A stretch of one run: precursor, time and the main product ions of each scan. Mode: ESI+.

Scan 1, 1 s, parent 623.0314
strong (>30%): 477.9854 540.0044 558.0146 623.0319
medium (5-30%): 269.9242 289.9307 331.9438 351.9514 353.9475 393.9633 395.9598 413.9707 415.9667 455.9825 457.9787 475.9896 541.0066
weak (<5%): 125.9651 287.9345 291.9265 333.9392 373.9564

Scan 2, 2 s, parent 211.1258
strong (>30%): 70.0299 98.0298 114.0636 138.1016 154.0505 183.1290 211.1258
medium (5-30%): 72.0093 86.0633 98.9719 104.9839 112.0000 122.9960 127.0593 130.9755 134.9967 146.9495 153.0441 155.0568 155.1321 166.0990 194.0969

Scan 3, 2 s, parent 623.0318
strong (>30%): 477.9848 540.0037 558.0154 623.0314
medium (5-30%): 289.9315 290.9149 329.9474 331.9428 351.9510 353.9476 393.9634 413.9705 415.9657 455.9831 457.9790 475.9896 541.0060
weak (<5%): 269.9232 287.9353 333.9393 373.9565 395.9584

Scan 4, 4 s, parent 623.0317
strong (>30%): 477.9853 540.0036 558.0144 623.0312
medium (5-30%): 269.9231 289.9313 290.9155 291.9257 331.9433 351.9514 353.9469 393.9632 413.9701 415.9664 455.9827 457.9784 475.9899 541.0061
weak (<5%): 125.9646 287.9345 329.9479 395.9591

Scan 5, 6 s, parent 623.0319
strong (>30%): 477.9851 540.0041 558.0154 623.0316
medium (5-30%): 269.9233 287.9353 289.9311 290.9144 291.9263 331.9442 333.9397 351.9507 393.9632 413.9706 415.9656 455.9826 457.9779 475.9897 541.0062
weak (<5%): 329.9479 373.9569 395.9588

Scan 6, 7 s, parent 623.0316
strong (>30%): 477.9848 540.0037 558.0149 623.0317
medium (5-30%): 289.9310 290.9145 331.9437 351.9517 393.9632 413.9703 415.9668 455.9828 457.9787 475.9902 541.0070
weak (<5%): 125.9648 269.9239 291.9255 329.9480 353.9471 373.9558 395.9584

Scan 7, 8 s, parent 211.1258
strong (>30%): 70.0300 114.0622 138.1019 154.0496 211.1258
medium (5-30%): 72.0093 86.0627 98.0297 104.9821 111.9992 116.9844 122.9963 127.0598 130.9765 134.9963 139.1080 153.0416 155.1313 161.0157 166.0990 183.1292 194.0989

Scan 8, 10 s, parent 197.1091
strong (>30%): 70.0302 124.0843 154.0499
medium (5-30%): 70.9236 72.0460 72.9017 98.0291 98.9450 100.0460 116.9572 120.9818 124.9915 132.9322 136.9937 141.1141 142.9295 150.9450 153.0420 155.0525 169.1113 197.1080
weak (<5%): 180.0807

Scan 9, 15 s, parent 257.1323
strong (>30%): 84.0483 124.9732 140.0432 167.0962 168.0986 195.0923 196.0962
medium (5-30%): 70.0303 84.0114 86.0637 96.0471 98.0292 98.9539 99.0328 104.0767 110.0424 125.0441 126.0456 129.0758 130.9757 184.0537 194.1096

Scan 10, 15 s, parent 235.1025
strong (>30%): 110.0423 235.1026
medium (5-30%): 70.0299 82.0192 83.0273 93.0132 154.0501 162.0799 207.1053 217.0907
weak (<5%): 81.0115 111.0454 121.0120 137.0453 138.0409 149.0467 166.0387

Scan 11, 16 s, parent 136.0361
strong (>30%): 119.0074 136.0361
medium (5-30%): 91.9930 94.0093 109.0218
weak (<5%): 64.9780 120.0094

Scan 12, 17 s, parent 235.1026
strong (>30%): 110.0423 235.1024
medium (5-30%): 82.0195 83.0271 93.0132 154.0497 162.0795 207.1049 217.0900
weak (<5%): 70.0297 81.0115 111.0448 121.0118 137.0453 138.0404 149.0468 166.0388

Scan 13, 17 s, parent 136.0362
strong (>30%): 119.0073 136.0359
medium (5-30%): 91.9927 94.0090 109.0219
weak (<5%): 64.9773 120.0095

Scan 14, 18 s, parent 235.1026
strong (>30%): 110.0422 235.1024
medium (5-30%): 82.0192 83.0273 93.0134 154.0499 162.0795 166.0388 207.1050 217.0908
weak (<5%): 70.0299 81.0115 111.0444 121.0120 123.0280 137.0452 138.0407 149.0469 190.0769

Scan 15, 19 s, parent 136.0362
strong (>30%): 119.0074 136.0360
medium (5-30%): 91.9927 94.0086 109.0220
weak (<5%): 120.0097

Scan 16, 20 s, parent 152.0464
strong (>30%): 134.0335
medium (5-30%): 77.0040 79.0213 80.0156 81.0237 94.0333 106.0357 108.0139 110.0052 122.0334 123.0389 124.0486 133.0255 135.0043 135.0363 150.0527 152.0440
weak (<5%): 70.0303 82.0320 94.0069 95.0390 105.0160

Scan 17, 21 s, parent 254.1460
strong (>30%): 167.0957 195.0931
medium (5-30%): 98.0295 125.0439 194.1089 196.0963 254.1460
weak (<5%): 70.0301 122.0691 166.1115 168.0987

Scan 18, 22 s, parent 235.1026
strong (>30%): 110.0422 235.1024
medium (5-30%): 70.0303 82.0194 83.0276 93.0133 128.0229 146.0351 154.0500 162.0800 207.1055 217.0903
weak (<5%): 81.0112 84.0479 111.0446 121.0117 123.0274 137.0454 138.0400 149.0466 166.0391

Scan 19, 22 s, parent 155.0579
strong (>30%): 70.0299 82.0319 127.0598 155.0574
medium (5-30%): 83.0392 85.0073 98.0293 99.0613
weak (<5%): 67.0063 68.0141 80.0162 108.0513 110.0315 112.0465 113.0046 114.0144 125.0457 128.0652 136.0486 138.0291 139.0362 153.0419

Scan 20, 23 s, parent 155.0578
strong (>30%): 70.0302 82.0319 127.0594 155.0579
medium (5-30%): 85.0067 98.0298 99.0613
weak (<5%): 68.0136 71.0346 83.0392 84.0476 97.0437 108.0494 110.0353 111.0623 112.0461 114.0138 122.0310 130.0378 136.0505 138.0301 153.0414

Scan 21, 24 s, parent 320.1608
strong (>30%): 233.1119 261.1089
medium (5-30%): 98.0294 107.0197 110.0423 127.0601 134.0341 136.0494 155.0576 188.0862 216.0837 262.1118 303.1338 320.1602
weak (<5%): 70.0301 85.0070 129.0755 135.0412 146.0349 231.1068 234.1156 260.1251

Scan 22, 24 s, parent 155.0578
strong (>30%): 70.0298 82.0321 127.0597 155.0579
medium (5-30%): 85.0067 98.0289 99.0603 114.0147 153.0407
weak (<5%): 80.0153 83.0361 92.9891 100.0470 109.0477 110.0313 111.9991 112.9633 124.0346 128.0648 136.0493 137.0446 138.0297

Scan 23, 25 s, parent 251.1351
strong (>30%): 167.0956 195.0932
medium (5-30%): 98.0294 110.0424 125.0440 178.1126 194.1091
weak (<5%): 70.0299 122.0690 154.0498 196.0962 251.1349

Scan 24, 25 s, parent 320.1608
strong (>30%): 233.1119 261.1086
medium (5-30%): 98.0294 107.0198 134.0338 136.0500 155.0582 188.0866 216.0843 234.1147 262.1122 303.1328 320.1604
weak (<5%): 70.0304 85.0072 110.0423 127.0600 129.0755 135.0419 146.0356 217.0878 260.1246

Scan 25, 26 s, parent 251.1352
strong (>30%): 167.0954 195.0931
medium (5-30%): 98.0293 110.0423 125.0440 178.1125 194.1091
weak (<5%): 70.0299 122.0690 154.0502 196.0966 251.1348

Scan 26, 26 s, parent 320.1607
strong (>30%): 233.1123 261.1089
medium (5-30%): 98.0292 107.0199 134.0339 136.0498 155.0578 188.0861 216.0843 234.1146 262.1116 303.1321 320.1606
weak (<5%): 70.0298 84.0478 85.0070 110.0414 127.0596 129.0766 135.0405 146.0356 260.1243

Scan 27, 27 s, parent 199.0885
strong (>30%): 70.0296 110.0422 153.0786
medium (5-30%): 74.0246 83.0261 84.0484 86.0629 93.0129 93.0395 97.0447 98.0283 98.9443 111.0442 116.9583 124.0844 125.0441 137.0467 154.0498 154.0818 156.1146 169.1108 181.0756

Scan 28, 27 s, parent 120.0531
strong (>30%): 77.0044 91.0228 103.0242
medium (5-30%): 95.0170 102.0167 104.0247 105.0159 118.0376 120.0512
weak (<5%): 65.0036 78.0063 92.0248 93.0371 106.0113 117.0297

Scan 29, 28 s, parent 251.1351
strong (>30%): 110.0422 167.0957 195.0932
medium (5-30%): 98.0293 125.0439 178.1124
weak (<5%): 70.0298 93.0136 122.0694 136.0489 154.0507 166.0384 194.1090 196.0961 251.1342

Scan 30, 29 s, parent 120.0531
strong (>30%): 77.0047 91.0221 103.0239
medium (5-30%): 78.0082 92.0270 93.0374 95.0175 102.0174 104.0277 105.0152 118.0385 120.0524
weak (<5%): 65.0023

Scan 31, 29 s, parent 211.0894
strong (>30%): 98.0293 114.0266 211.0891
medium (5-30%): 68.0139 70.0298 86.0275 118.0376 120.0169 146.0352 165.0803
weak (<5%): 84.0119 91.0233 115.0296 132.0177 134.0337 136.0507 137.0813 138.1016 154.0497 167.0957 168.0332 193.0767

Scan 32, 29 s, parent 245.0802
strong (>30%): 125.0438 181.0761
medium (5-30%): 153.0784 182.0790
weak (<5%): 70.0300 84.0119 84.0481 110.0416 245.0840

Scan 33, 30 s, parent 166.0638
strong (>30%): 103.0243 120.0530
medium (5-30%): 77.0045 79.0206 91.0225 93.0387 104.0277 121.0565
weak (<5%): 95.0178 102.0165 105.0152 118.0373 119.0446

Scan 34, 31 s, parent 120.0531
strong (>30%): 77.0048 91.0225 103.0243
medium (5-30%): 95.0172 102.0169 104.0242 105.0181 118.0371 120.0525
weak (<5%): 65.0027 93.0263 93.0420 106.0209

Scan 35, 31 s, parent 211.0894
strong (>30%): 86.0275 98.0295 114.0264 211.0893
medium (5-30%): 68.0140 70.0298 120.0170 146.0349 154.0505
weak (<5%): 84.0488 91.0224 96.0144 110.0427 114.0624 115.0298 118.0380 132.0182 134.0341 138.1021 165.0789 167.0949 168.0328

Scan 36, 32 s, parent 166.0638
strong (>30%): 103.0243 120.0532
medium (5-30%): 70.0299 77.0045 91.0223 93.0383 121.0562
weak (<5%): 79.0207 95.0182 96.0500 98.0297 102.0162 104.0278 105.0146 118.0371 119.0450 164.0707

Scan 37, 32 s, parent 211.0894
strong (>30%): 70.0301 86.0277 98.0297 114.0265 211.0892
medium (5-30%): 68.0142 84.0486 118.0367 124.0478 125.0455 138.1033 146.0351 154.0502 167.0943 168.0345
weak (<5%): 84.0118 91.0224 120.0174 120.0527 152.0465 181.0742 183.1284

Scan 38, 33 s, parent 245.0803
strong (>30%): 125.0439 181.0762
medium (5-30%): 70.0301 84.0478 110.0420 153.0788
weak (<5%): 84.0111 120.0529 129.0757 182.0805

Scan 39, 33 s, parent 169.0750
strong (>30%): 70.0300 98.0291 169.0749
medium (5-30%): 72.0094 96.0497 124.0484 134.0337 141.0772 152.0470
weak (<5%): 71.0340 95.0302 97.0562 99.0301 104.0286 113.0788 121.0537 125.0812 153.0428 154.0506 167.0594

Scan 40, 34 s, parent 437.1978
strong (>30%): 136.0499 203.0836
medium (5-30%): 70.0301 127.0597 137.0531 155.0581 204.0869 207.0939 212.1210 269.1460
weak (<5%): 110.0428 115.0582 129.0755 141.0764 169.0753 181.0752 185.0726 208.0963 209.0736 226.1010 227.0868 244.1144

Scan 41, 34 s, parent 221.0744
strong (>30%): 130.0386 132.0184 157.0521 158.0366
medium (5-30%): 84.0482 98.9448 103.0250 107.0200 110.0417 120.0537 133.0204 159.0410 175.0650
weak (<5%): 70.0303 104.0197 105.0404 115.0249 116.9576 129.0787 131.0411 136.0490 147.0650

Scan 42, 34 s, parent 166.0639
strong (>30%): 70.0300 103.0242 120.0536
medium (5-30%): 72.0096 91.0229 93.0385 95.0169 96.0498 98.0290 120.0152 121.0231 124.0478 141.0793 149.0468 152.0090 164.0698
weak (<5%): 77.0037 79.0199 104.0275 121.0571 123.0663 162.0573

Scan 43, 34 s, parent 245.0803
strong (>30%): 84.0480 125.0437 181.0762
medium (5-30%): 70.0301 84.0119 86.0635 110.0427 120.0528 129.0763 153.0794 154.0490 177.0804 182.0796 205.0781
weak (<5%): 83.0279 98.0288 115.0581 149.0826 153.0435 176.0964 183.0896 231.1082

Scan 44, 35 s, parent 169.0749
strong (>30%): 70.0299 169.0750
medium (5-30%): 72.0096 96.0502 98.0293 124.0478 134.0344 141.0780 152.0468 154.0487
weak (<5%): 68.0152 71.0339 82.0306 84.0479 94.0348 109.0499 113.0786 115.0251 121.0518 130.0380 142.0795 167.0619

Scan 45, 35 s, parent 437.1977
strong (>30%): 136.0499 203.0834
medium (5-30%): 70.0298 137.0533 155.0582 204.0863 207.0940 212.1214
weak (<5%): 110.0425 115.0582 127.0597 129.0764 208.0962 269.1452

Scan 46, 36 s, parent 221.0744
strong (>30%): 120.0531 130.0386 132.0181 157.0527 158.0368
medium (5-30%): 70.0298 84.0479 98.9450 103.0246 107.0196 110.0425 116.9575 131.0414 159.0419 175.0639
weak (<5%): 86.0631 95.0292 104.0198 105.0405 133.0222 134.9718 136.0504

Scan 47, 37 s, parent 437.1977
strong (>30%): 136.0500 203.0836
medium (5-30%): 70.0298 127.0596 137.0532 155.0574 204.0863 207.0943 212.1213
weak (<5%): 115.0582 119.0212 129.0760 208.0972 269.1462

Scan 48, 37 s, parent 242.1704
strong (>30%): 84.0479 85.0065 86.0640 112.0467 113.0786 141.0771 152.1192 197.1452 225.1421
medium (5-30%): 70.0302 95.0188 96.0504 110.0412 113.0060 120.0533 124.0482 129.0753 169.0743 170.0832 180.1170 226.1463 242.1704

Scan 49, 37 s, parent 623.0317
strong (>30%): 477.9846 540.0037 558.0146 623.0312
medium (5-30%): 289.9308 331.9440 351.9508 393.9630 413.9702 415.9659 455.9823 457.9789 475.9890 541.0070
weak (<5%): 269.9236 290.9155 291.9255 329.9462 333.9398 353.9475 395.9582 478.9848

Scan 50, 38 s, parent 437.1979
strong (>30%): 136.0500 203.0838
medium (5-30%): 70.0300 127.0596 137.0536 155.0583 204.0869 207.0939 212.1209
weak (<5%): 110.0422 115.0583 129.0754 141.0766 185.0708 201.1044 208.0970 235.0945 269.1478

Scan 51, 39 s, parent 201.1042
strong (>30%): 86.0638 98.9449
medium (5-30%): 70.0300 84.0469 85.0068 110.0420 110.0671 114.0127 114.0625 116.9573 126.0650 128.0800 130.0371 134.9708 138.0645 141.0789 153.0785 155.0947 156.0803 173.1053 201.1024
weak (<5%): 72.0098

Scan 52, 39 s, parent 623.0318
strong (>30%): 477.9850 540.0035 558.0148 623.0311
medium (5-30%): 289.9309 331.9434 351.9502 393.9633 413.9701 415.9658 455.9820 457.9773 475.9894 541.0066
weak (<5%): 269.9227 287.9354 290.9148 311.9362 333.9400 353.9464 373.9547

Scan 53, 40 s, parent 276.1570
strong (>30%): 91.0226 120.0530 175.0650 186.1071 231.1323 259.1293
medium (5-30%): 84.0479 92.0258 103.0239 112.0469 113.0060 121.0564 129.0753 130.0384 146.0355 147.0671 168.0679 176.0681 203.0627 214.1050 260.1324 276.1573

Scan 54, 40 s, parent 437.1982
strong (>30%): 136.0499 203.0837
medium (5-30%): 70.0299 110.0417 127.0598 137.0530 155.0582 156.0535 201.1042 204.0873 207.0941 212.1212 269.1467
weak (<5%): 86.0638 115.0581 129.0759 141.0768 157.0564 169.1104 208.0956 226.1012 235.0931

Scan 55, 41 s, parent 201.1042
strong (>30%): 86.0641 98.9440
medium (5-30%): 70.0313 72.0099 84.0110 84.0487 85.0070 110.0429 112.0359 114.0132 114.0620 116.9593 125.0800 126.0640 128.0804 130.0388 141.0760 153.0789 155.0948 156.0765 173.1052 183.0923

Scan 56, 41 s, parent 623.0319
strong (>30%): 477.9845 540.0034 558.0148 623.0313
medium (5-30%): 289.9312 331.9441 351.9510 393.9632 413.9694 415.9656 455.9823 457.9786 475.9890 541.0062
weak (<5%): 125.9645 269.9236 287.9350 290.9159 333.9387 353.9463 395.9590 478.9814

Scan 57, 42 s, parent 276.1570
strong (>30%): 91.0226 120.0532 175.0651 186.1073 231.1326 259.1293
medium (5-30%): 84.0481 103.0244 112.0473 113.0062 119.0449 121.0564 129.0759 130.0387 146.0361 147.0673 168.0666 176.0674 203.0623 214.1045 260.1315 276.1561

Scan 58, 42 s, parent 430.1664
strong (>30%): 110.0422 176.0606 221.0856 249.0828
medium (5-30%): 166.0386 177.0632 204.0578 222.0886 250.0856 430.1647
weak (<5%): 70.0301 111.0449 127.0607 129.0756 136.0493 148.0620 155.0588 156.0538 171.0542 211.0897 267.0941 319.1297

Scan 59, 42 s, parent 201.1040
strong (>30%): 84.0483 86.0639 98.9445 116.9575
medium (5-30%): 70.0302 72.0098 84.0109 85.0065 110.0417 111.0248 114.0135 114.0613 117.0282 122.0584 125.0787 126.0639 128.0794 130.0386 134.9696 136.0159 153.0785 173.1057

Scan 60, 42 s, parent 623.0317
strong (>30%): 477.9851 540.0038 558.0140 623.0316
medium (5-30%): 189.0667 289.9294 331.9431 351.9502 393.9634 395.9601 413.9706 415.9659 455.9830 457.9774 475.9892 541.0067
weak (<5%): 290.9146 291.9264 329.9486 333.9390 353.9476 373.9576

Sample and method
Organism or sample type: Staphylococcus sp.
Instrument: impact HD
Sample: medium: TSB; material: culture extract of skin isolate; setting: human skin isolate; extract: SPE HLB, 100% MeOH elution
Project: Human Skin Microbiome Isolates
